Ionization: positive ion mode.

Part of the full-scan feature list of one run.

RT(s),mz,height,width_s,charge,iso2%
901,552.559,9.4e1,3,-,-
901,484.485,4.3e1,7,-,-
901,454.436,3.2e1,3,-,-
901,101.970,1.5e1,8,-,-
901,671.643,1.3e1,4,-,-
901,100.015,5.4e1,9,-,-
901,492.459,5.2e1,7,-,-
901,647.464,1.3e1,4,-,-
902,606.602,6.2e1,3,-,-
902,621.623,3.8e1,3,-,-
902,642.603,3.0e1,6,-,-
902,113.964,2.3e1,6,-,-
902,703.640,1.0e1,5,-,-
902,508.497,7.7e1,5,-,-
902,470.481,3.5e1,8,-,-
902,516.522,1.2e1,4,-,-
903,512.520,6.6e1,3,-,-
903,607.615,4.3e1,5,-,-
903,525.518,4.0e1,5,-,-
903,137.972,3.6e1,7,-,-
903,154.984,2.5e1,3,-,-
903,620.615,6.7e1,5,-,-
903,101.010,3.7e1,15,-,-
904,566.563,7.4e1,5,-,-
904,532.492,6.5e1,4,-,-
904,636.654,5.5e1,6,-,-
904,635.632,3.4e1,4,-,-
904,698.663,2.2e1,4,-,-
904,580.587,9.1e1,7,-,-
904,574.534,6.7e1,7,-,-
904,145.961,6.3e1,10,-,-
904,648.652,5.6e1,3,-,-
904,649.638,2.5e1,4,-,-
904,483.484,2.1e1,4,-,-
905,520.490,7.7e1,7,-,-
905,245.887,3.1e1,7,-,-
905,611.624,2.8e1,5,-,-
905,519.470,2.2e1,5,-,-
905,103.963,1.8e1,4,-,-
905,341.264,1.0e1,4,-,-
905,560.532,7.7e1,3,-,-
905,110.019,4.8e1,9,-,-
905,558.509,4.5e1,6,-,-
905,544.499,4.3e1,2,-,-
905,535.499,4.1e1,5,-,-
905,570.487,3.1e1,4,-,-
906,138.983,3.5e1,4,-,-
906,114.018,3.3e1,11,-,-
906,521.522,2.9e1,7,-,-
906,626.546,1.6e1,5,-,-
906,548.524,9.7e1,8,1,-
906,578.563,7.7e1,4,-,-
906,712.667,2.0e1,3,-,-
907,666.663,3.6e1,4,-,-
907,495.483,3.1e1,6,-,-
907,137.966,2.8e1,4,-,-
907,493.470,1.8e1,4,-,-
907,570.453,1.6e1,5,-,-
907,102.093,1.1e1,9,-,-
908,534.506,8.6e1,5,-,-
908,680.676,3.4e1,5,-,-
908,165.998,6.0e1,9,-,-
908,142.997,5.2e1,17,-,-
908,647.631,3.8e1,9,-,-
908,607.618,3.5e1,3,-,-
908,117.960,3.1e1,10,-,-
908,687.681,2.3e1,5,-,-
908,167.988,2.0e1,4,-,-
909,482.473,5.9e1,4,-,-
909,523.518,4.5e1,4,-,-
909,690.677,4.2e1,4,-,-
909,636.644,6.9e1,6,1,-
909,494.477,6.8e1,5,-,-
909,507.476,3.4e1,6,-,-
909,284.917,2.7e1,5,-,-
910,520.500,7.7e1,5,-,-
910,506.477,6.1e1,9,-,-
910,146.982,3.3e1,5,-,-
910,651.675,3.2e1,4,-,-
910,694.712,3.1e1,7,-,-
910,499.513,2.4e1,4,-,-
910,606.609,9.2e1,6,-,-
910,594.601,8.0e1,13,-,-
910,563.554,5.2e1,5,-,-
910,484.482,5.1e1,5,-,-
910,509.492,4.7e1,6,-,-
910,110.021,4.4e1,22,-,-
910,625.637,2.8e1,6,-,-
910,154.980,2.5e1,4,-,-
911,634.644,6.6e1,3,-,-
911,492.457,4.5e1,7,-,-
911,558.515,4.2e1,4,-,-
911,534.513,8.8e1,6,-,-
911,540.554,8.2e1,8,-,-
911,582.605,7.4e1,12,-,-
911,525.531,4.8e1,6,-,-
911,640.618,2.7e1,4,-,-
911,483.468,2.4e1,8,-,-
911,113.971,2.3e1,3,-,-
912,100.013,8.0e1,37,-,-
912,574.550,7.2e1,5,-,-
912,539.544,6.4e1,5,-,-
912,650.677,5.5e1,4,-,-
912,137.970,2.9e1,4,-,-
912,626.567,2.6e1,6,-,-
912,496.494,8.5e1,20,-,-
912,369.298,4.9e1,5,-,-
912,595.596,4.2e1,3,-,-
912,100.962,2.5e1,4,-,-
912,528.587,2.3e1,3,-,-
912,730.734,1.9e1,5,-,-
912,102.506,1.3e1,7,-,-
913,633.613,4.3e1,7,-,-
913,656.625,4.3e1,4,-,-
913,555.577,3.7e1,5,-,-
913,113.517,1.8e1,6,-,-
913,454.419,1.8e1,5,-,-
913,540.544,9.4e1,7,-,-
913,620.619,8.6e1,8,-,-
914,544.498,4.6e1,4,-,-
914,699.713,1.9e1,6,-,-
914,616.583,5.8e1,4,-,-
914,525.523,5.3e1,3,-,-
915,508.486,8.2e1,5,-,-
915,512.517,7.8e1,5,-,-
915,145.963,6.8e1,13,-,-
915,480.457,5.8e1,5,-,-
915,688.678,4.3e1,9,-,-
915,607.600,4.1e1,5,-,-
915,637.652,3.7e1,3,-,-
915,114.018,3.2e1,5,-,-
915,531.445,1.8e1,6,-,-
915,691.708,1.3e1,5,-,-
915,568.591,6.2e1,6,-,-
915,147.948,2.2e1,4,-,-
916,546.511,8.1e1,7,-,-
916,618.603,7.4e1,12,-,-
916,621.621,4.9e1,8,-,-
916,700.676,3.1e1,3,-,-
916,354.941,1.5e1,5,-,-
916,436.387,1.5e1,4,-,-
917,471.333,5.7e1,4,-,-
917,589.566,3.9e1,5,-,-
917,530.467,3.1e1,5,-,-
917,520.492,7.8e1,10,-,-
917,345.250,7.1e1,5,-,-
917,101.510,5.0e1,32,-,-
917,478.446,2.8e1,5,-,-
917,137.969,2.8e1,3,-,-
917,657.615,2.7e1,7,-,-
918,518.476,4.6e1,4,-,-
918,561.533,4.3e1,4,-,-
918,587.537,3.2e1,7,-,-
918,379.243,2.5e1,4,-,-
918,534.520,9.6e1,4,-,-
918,576.551,9.5e1,5,-,-
918,650.652,6.8e1,5,-,-
918,506.479,6.5e1,9,-,-
918,593.588,6.4e1,7,-,-
918,637.635,3.0e1,4,-,-
919,596.613,8.6e1,10,-,-
919,610.631,7.2e1,6,-,-
919,650.667,6.4e1,7,-,-
919,559.141,5.5e1,4,-,-
919,628.593,5.1e1,5,-,-
919,165.997,5.0e1,7,-,-
919,183.970,2.8e1,2,-,-
919,588.568,8.6e1,7,-,-
919,518.485,4.7e1,5,-,-
919,100.957,2.1e1,5,-,-
919,707.702,2.1e1,6,-,-
920,618.615,8.1e1,3,-,-
920,482.479,6.8e1,3,-,-
920,115.970,6.5e1,10,-,-
920,620.610,8.5e1,5,-,-
920,704.714,4.3e1,6,-,-
920,665.690,4.1e1,4,-,-
920,710.655,2.9e1,6,-,-
921,676.693,5.2e1,4,-,-
921,627.595,3.3e1,3,-,-
921,574.543,9.3e1,8,1,-
921,526.537,9.1e1,4,-,-
921,648.640,7.3e1,4,-,-
921,521.488,3.7e1,5,-,-
921,478.455,3.0e1,5,-,-
921,102.511,1.1e1,5,-,-
922,610.637,7.1e1,4,-,-
922,101.013,4.1e1,16,-,-
922,557.548,2.5e1,4,-,-
922,186.989,8.4e1,14,-,-
922,638.657,6.8e1,6,-,-
922,454.444,3.3e1,5,-,-
922,422.361,2.9e1,3,-,-
922,485.486,2.3e1,3,-,-
922,471.330,1.9e1,3,-,-
923,662.657,6.6e1,5,1,-
923,532.504,6.2e1,5,-,-
923,547.504,4.2e1,7,-,-
923,684.657,3.8e1,4,-,-
923,124.969,1.7e1,4,-,-
924,636.643,9.3e1,5,-,-
924,621.610,4.6e1,4,-,-
924,742.715,2.1e1,4,-,-
924,740.706,1.4e1,3,-,-
924,595.596,6.2e1,11,-,-
924,484.490,6.0e1,7,-,-
924,642.585,4.5e1,4,-,-
924,166.012,2.4e1,4,-,-
925,622.639,8.8e1,4,-,-
925,492.468,4.8e1,9,-,-
925,647.639,4.3e1,7,-,-
925,470.481,4.1e1,7,-,-
925,113.964,1.6e1,6,-,-
925,715.181,1.5e1,4,-,-
925,582.593,9.2e1,11,-,-
925,567.568,6.7e1,4,-,-
925,605.599,6.5e1,12,-,-
925,601.556,3.7e1,6,-,-
925,114.018,3.5e1,8,-,-
925,341.264,1.5e1,5,-,-
926,145.963,5.8e1,11,-,-
926,603.589,5.4e1,3,-,-
926,142.995,5.0e1,16,-,-
926,509.481,4.4e1,5,-,-
926,154.970,1.4e1,6,-,-
926,483.473,2.5e1,4,-,-
927,383.282,5.8e1,9,-,-
927,705.715,2.4e1,5,-,-
927,496.485,8.2e1,5,-,-
927,664.672,7.2e1,5,-,-
927,657.632,3.0e1,3,-,-
927,224.996,1.8e1,4,-,-
928,616.593,7.8e1,4,-,-
928,494.481,7.2e1,7,-,-
928,635.630,5.6e1,2,-,-
928,625.637,4.7e1,6,-,-
928,583.602,4.2e1,4,-,-
928,661.663,4.1e1,7,-,-
928,685.647,2.9e1,5,-,-
928,551.549,7.7e1,4,-,-
928,565.553,7.6e1,4,-,-
928,658.633,7.1e1,5,-,-
928,532.497,6.5e1,12,-,-
928,690.687,5.5e1,5,-,-
928,158.978,2.8e1,3,-,-
929,602.578,9.5e1,4,-,-
929,648.646,9.1e1,4,-,-
929,674.663,5.7e1,3,-,-
929,718.726,3.2e1,5,-,-
929,103.959,2.3e1,9,-,-
929,571.495,2.3e1,4,-,-
929,124.973,1.2e1,4,-,-
930,698.677,3.9e1,6,-,-
930,595.603,7.0e1,6,-,-
930,720.756,2.5e1,5,-,-
930,224.990,2.0e1,6,-,-
931,520.495,9.6e1,10,1,-
931,670.646,4.7e1,6,-,-
931,516.447,2.2e1,3,-,-
931,125.977,1.9e1,9,-,-
931,703.675,1.7e1,5,-,-
931,512.526,9.1e1,6,-,-
931,553.564,8.0e1,5,-,-
931,115.970,3.9e1,9,-,-
931,449.369,1.5e1,5,-,-
932,603.576,5.6e1,7,-,-
932,165.998,3.8e1,11,-,-
932,551.544,7.9e1,11,-,-
932,533.495,4.2e1,7,-,-
932,698.642,3.2e1,4,-,-
933,182.970,8.9e1,7,-,-
933,646.637,8.5e1,4,-,-
933,642.607,6.8e1,7,-,-
933,555.568,6.1e1,6,-,-
933,146.987,3.8e1,4,-,-
933,630.608,7.7e1,9,-,-
933,498.506,7.6e1,4,-,-
933,537.527,6.4e1,14,-,-
933,541.555,6.4e1,9,-,-
933,619.590,6.0e1,6,-,-
933,706.716,4.3e1,4,-,-
933,497.503,3.3e1,6,-,-
933,454.434,2.4e1,4,-,-
934,399.328,1.8e1,4,-,-
934,167.999,1.5e1,5,-,-
934,482.481,7.9e1,3,-,-
934,600.545,6.6e1,4,-,-
934,623.621,5.8e1,5,-,-
934,558.503,5.4e1,9,-,-
934,684.654,4.8e1,4,-,-
934,101.509,4.1e1,10,-,-
934,530.459,2.9e1,6,-,-
934,100.959,1.6e1,11,-,-
935,605.583,7.0e1,12,-,-
935,223.994,6.4e1,8,-,-
935,527.547,4.4e1,4,-,-
935,158.964,1.7e1,5,-,-
935,113.018,7.9e1,19,-,-
935,612.641,4.3e1,4,-,-
935,681.704,3.0e1,4,-,-
935,450.400,2.9e1,6,-,-
936,660.652,7.9e1,18,-,-
936,591.580,7.7e1,9,-,-
936,549.524,5.2e1,7,-,-
936,719.716,3.1e1,6,-,-
936,683.648,2.2e1,3,-,-
936,693.744,2.2e1,3,-,-
936,574.545,9.3e1,6,-,-
936,140.999,8.9e1,13,-,-
936,650.666,8.4e1,3,-,-
936,535.494,4.3e1,4,-,-
937,110.019,1.8e1,3,-,-
937,678.695,6.6e1,5,-,-
937,146.982,3.9e1,5,-,-
937,186.157,1.4e1,3,-,-
938,635.643,6.0e1,5,-,-
938,617.584,5.9e1,7,-,-
938,505.265,4.6e1,8,-,-
938,599.524,3.4e1,5,-,-
938,545.482,2.4e1,4,-,-
938,383.296,2.0e1,4,-,-
938,452.426,2.0e1,5,-,-
938,101.073,9.3e1,18,-,-
939,927.300,1.2e1,4,-,-
939,494.471,6.6e1,4,-,-
939,547.510,4.5e1,6,-,-
939,617.600,4.2e1,5,-,-
939,102.090,1.5e1,9,-,-
940,579.584,8.6e1,7,-,-
940,553.559,8.5e1,7,-,-
940,591.569,8.0e1,5,-,-
940,112.520,6.9e1,4,-,-
940,149.942,1.1e1,4,-,-
940,646.642,9.3e1,8,-,-
940,506.476,6.8e1,12,-,-
940,647.631,6.4e1,10,-,-
940,692.718,5.4e1,5,-,-
940,561.521,5.3e1,7,-,-
940,680.687,5.0e1,4,-,-
941,115.966,3.3e1,8,-,-
941,609.609,7.5e1,7,-,-
941,676.674,7.0e1,6,-,-
941,142.992,3.3e1,3,-,-
941,472.479,2.7e1,5,-,-
942,619.606,7.5e1,8,-,-
942,654.684,4.3e1,4,-,-
942,500.513,3.6e1,3,-,-
942,141.984,7.9e1,6,-,-
942,625.650,3.9e1,6,-,-
942,671.656,3.4e1,6,-,-
942,742.702,2.6e1,6,-,-
942,490.446,2.5e1,3,-,-
942,170.097,1.4e1,4,-,-
943,678.689,6.0e1,3,-,-
943,146.990,3.2e1,7,-,-
943,732.718,2.9e1,4,1,-
943,570.575,8.4e1,6,-,-
943,628.591,7.5e1,4,-,-
943,100.960,1.9e1,3,-,-
944,565.558,9.1e1,19,-,-
944,614.569,8.1e1,6,-,-
944,658.642,7.8e1,5,-,-
944,182.974,7.6e1,3,-,-
944,484.486,5.7e1,7,-,-
944,513.505,4.0e1,8,-,-
944,581.591,8.0e1,4,-,-
944,555.576,7.0e1,5,-,-
944,657.643,4.3e1,5,-,-
945,593.583,9.4e1,4,-,-
945,623.637,6.6e1,7,-,-
945,651.662,5.3e1,5,-,-
945,615.586,5.0e1,3,-,-
945,655.652,3.1e1,3,-,-
945,136.023,2.4e1,4,-,-
945,537.523,6.9e1,5,-,-
945,570.593,6.6e1,4,-,-
945,407.344,6.0e1,8,-,-
945,686.671,5.7e1,3,-,-
945,597.606,4.7e1,9,-,-
945,511.505,4.4e1,7,-,-
945,521.488,3.8e1,5,-,-
945,587.534,3.7e1,6,-,-
945,744.730,2.6e1,5,-,-
945,479.441,1.5e1,7,-,-
946,651.643,4.8e1,4,-,-
946,529.432,2.4e1,5,-,-
946,644.616,9.1e1,7,-,-
946,664.668,8.0e1,6,-,-
946,595.607,7.6e1,8,-,-
946,561.529,5.7e1,4,-,-
946,226.963,4.7e1,6,-,-
946,689.693,3.6e1,4,-,-
946,110.023,2.2e1,5,-,-
947,658.630,8.3e1,4,-,-
947,702.695,5.5e1,6,-,-
947,468.459,4.1e1,9,-,-
948,577.556,8.4e1,26,-,-
948,678.682,7.5e1,3,-,-
948,600.546,6.8e1,5,-,-
948,670.638,5.7e1,2,-,-
